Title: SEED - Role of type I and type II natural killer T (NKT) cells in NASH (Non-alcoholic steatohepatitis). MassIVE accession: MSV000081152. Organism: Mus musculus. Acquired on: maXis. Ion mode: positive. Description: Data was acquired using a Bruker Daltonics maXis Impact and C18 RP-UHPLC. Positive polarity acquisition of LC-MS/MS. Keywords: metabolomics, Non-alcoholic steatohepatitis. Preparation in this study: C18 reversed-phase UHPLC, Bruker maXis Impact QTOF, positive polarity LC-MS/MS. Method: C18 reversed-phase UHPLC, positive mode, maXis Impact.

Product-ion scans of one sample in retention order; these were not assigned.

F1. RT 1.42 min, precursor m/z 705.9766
<mzs>602.020 603.021 622.044 643.946 644.010 645.016 685.971 705.979</mzs>
<intensities>146 25 26 29 1000 94 38 293</intensities>

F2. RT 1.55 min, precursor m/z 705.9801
<mzs>534.724 602.022 603.010 622.032 643.923 644.009 645.013 685.982 705.983</mzs>
<intensities>37 187 56 65 35 1000 132 37 281</intensities>

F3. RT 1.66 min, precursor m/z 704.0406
<mzs>602.021 622.032 644.010 645.013 646.018 685.974 701.959</mzs>
<intensities>183 39 1000 129 31 49 40</intensities>

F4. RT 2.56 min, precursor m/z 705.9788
<mzs>602.017 644.010 645.014 685.976 705.979</mzs>
<intensities>141 1000 111 40 283</intensities>

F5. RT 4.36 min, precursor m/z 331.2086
<mzs>260.920 329.196 331.209</mzs>
<intensities>32 199 1000</intensities>

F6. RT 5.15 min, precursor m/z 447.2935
<mzs>410.838 445.278 447.292</mzs>
<intensities>37 561 1000</intensities>

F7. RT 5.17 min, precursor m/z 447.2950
<mzs>350.884 410.843 428.853 445.228 445.277 447.293</mzs>
<intensities>63 76 79 54 974 1000</intensities>

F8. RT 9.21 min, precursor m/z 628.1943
<mzs>223.064 225.043 281.050 285.009 299.062 300.065 355.069 356.070 359.029 371.104</mzs>
<intensities>656 327 167 356 488 213 1000 415 269 253</intensities>

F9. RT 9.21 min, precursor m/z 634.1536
<mzs>299.059 300.071 301.060 355.071 356.074 358.074 359.060 634.153</mzs>
<intensities>74 80 103 77 122 107 70 1000</intensities>

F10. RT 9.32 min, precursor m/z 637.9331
<mzs>87.047 460.809 617.403 617.909 635.138</mzs>
<intensities>1000 372 367 427 651</intensities>

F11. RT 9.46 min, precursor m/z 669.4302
<mzs>87.045 158.963 646.428 669.430</mzs>
<intensities>89 36 36 1000</intensities>

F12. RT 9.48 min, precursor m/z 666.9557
<mzs>87.045 203.131 475.289 646.428</mzs>
<intensities>1000 685 410 685</intensities>

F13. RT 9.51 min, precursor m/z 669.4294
<mzs>87.046 341.203 646.426 646.927 669.428</mzs>
<intensities>222 61 86 76 1000</intensities>

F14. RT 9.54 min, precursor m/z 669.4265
<mzs>87.045 646.435 669.430</mzs>
<intensities>58 58 1000</intensities>

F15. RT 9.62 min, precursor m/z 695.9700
<mzs>87.045 200.119 675.442</mzs>
<intensities>1000 296 397</intensities>

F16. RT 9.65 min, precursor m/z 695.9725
<mzs>87.045 117.088 203.127 675.956</mzs>
<intensities>1000 231 414 478</intensities>

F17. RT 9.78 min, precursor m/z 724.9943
<mzs>87.046 203.126 704.475</mzs>
<intensities>1000 258 198</intensities>

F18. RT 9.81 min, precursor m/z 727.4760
<mzs>87.045 203.122 704.974 705.475 724.816 725.144 725.484 725.819 727.473</mzs>
<intensities>148 45 56 34 65 61 49 77 1000</intensities>

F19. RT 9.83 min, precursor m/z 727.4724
<mzs>87.045 200.122 203.129 704.478 704.977 724.814 725.150 725.481 725.816 727.476</mzs>
<intensities>186 36 46 36 44 52 62 57 43 1000</intensities>

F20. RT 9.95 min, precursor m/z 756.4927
<mzs>81.032 87.046 145.085 733.503 734.003 756.493</mzs>
<intensities>31 98 35 43 50 1000</intensities>

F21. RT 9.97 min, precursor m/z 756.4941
<mzs>81.029 87.045 200.123 203.130 261.168 733.495 734.001 756.493</mzs>
<intensities>32 159 28 27 36 41 31 1000</intensities>

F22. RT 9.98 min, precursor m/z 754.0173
<mzs>87.043 203.130 649.422 751.469</mzs>
<intensities>1000 265 169 159</intensities>

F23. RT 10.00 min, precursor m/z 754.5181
<mzs>87.045 101.099 203.127 229.145</mzs>
<intensities>1000 165 153 149</intensities>

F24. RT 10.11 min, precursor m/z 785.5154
<mzs>87.045 99.081 783.530 785.515</mzs>
<intensities>145 46 48 1000</intensities>

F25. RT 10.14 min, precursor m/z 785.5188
<mzs>81.032 87.045 203.127 261.168 399.230 785.514</mzs>
<intensities>34 168 31 27 26 1000</intensities>

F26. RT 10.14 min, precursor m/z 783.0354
<mzs>87.045 117.091 200.121 203.127 341.201</mzs>
<intensities>1000 293 206 361 162</intensities>

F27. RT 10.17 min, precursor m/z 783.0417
<mzs>87.045 117.091 145.086 200.121 203.128 261.172 319.214 763.002 779.524 783.048</mzs>
<intensities>1000 230 334 208 313 230 183 232 238 162</intensities>

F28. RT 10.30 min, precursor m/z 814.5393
<mzs>87.045 200.121 359.207 475.290 591.373 812.549 814.538</mzs>
<intensities>187 30 34 29 37 31 1000</intensities>

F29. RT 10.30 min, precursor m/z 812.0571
<mzs>87.045 203.129 261.172</mzs>
<intensities>1000 956 351</intensities>

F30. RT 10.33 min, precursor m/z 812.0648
<mzs>87.044 200.121 203.129 261.173 319.221 791.542</mzs>
<intensities>1000 291 617 248 181 183</intensities>

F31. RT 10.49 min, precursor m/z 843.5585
<mzs>87.045 200.122 203.124 261.166 417.253 841.071 843.556</mzs>
<intensities>230 58 50 34 34 40 1000</intensities>

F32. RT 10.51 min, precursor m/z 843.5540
<mzs>87.044 203.126 229.140 261.173 319.214 399.245 843.558</mzs>
<intensities>90 81 32 35 23 25 1000</intensities>

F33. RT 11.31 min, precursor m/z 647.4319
<mzs>87.046 90.977 158.964 226.951 243.941 306.895 647.426</mzs>
<intensities>143 142 136 260 68 55 1000</intensities>

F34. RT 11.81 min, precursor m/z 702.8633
<mzs>90.977 158.964 162.999 226.953 227.951 294.935 362.926 699.456</mzs>
<intensities>109 255 55 1000 68 59 81 41</intensities>

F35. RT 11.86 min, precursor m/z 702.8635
<mzs>90.978 158.964 162.997 226.952 227.957 265.968 294.941 362.928 430.915 699.960</mzs>
<intensities>82 256 44 1000 62 34 97 129 46 39</intensities>

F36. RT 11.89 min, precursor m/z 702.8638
<mzs>90.976 158.965 162.997 226.951 243.937 294.939 362.927 430.911 699.450 699.962</mzs>
<intensities>80 251 41 1000 38 65 131 45 60 34</intensities>
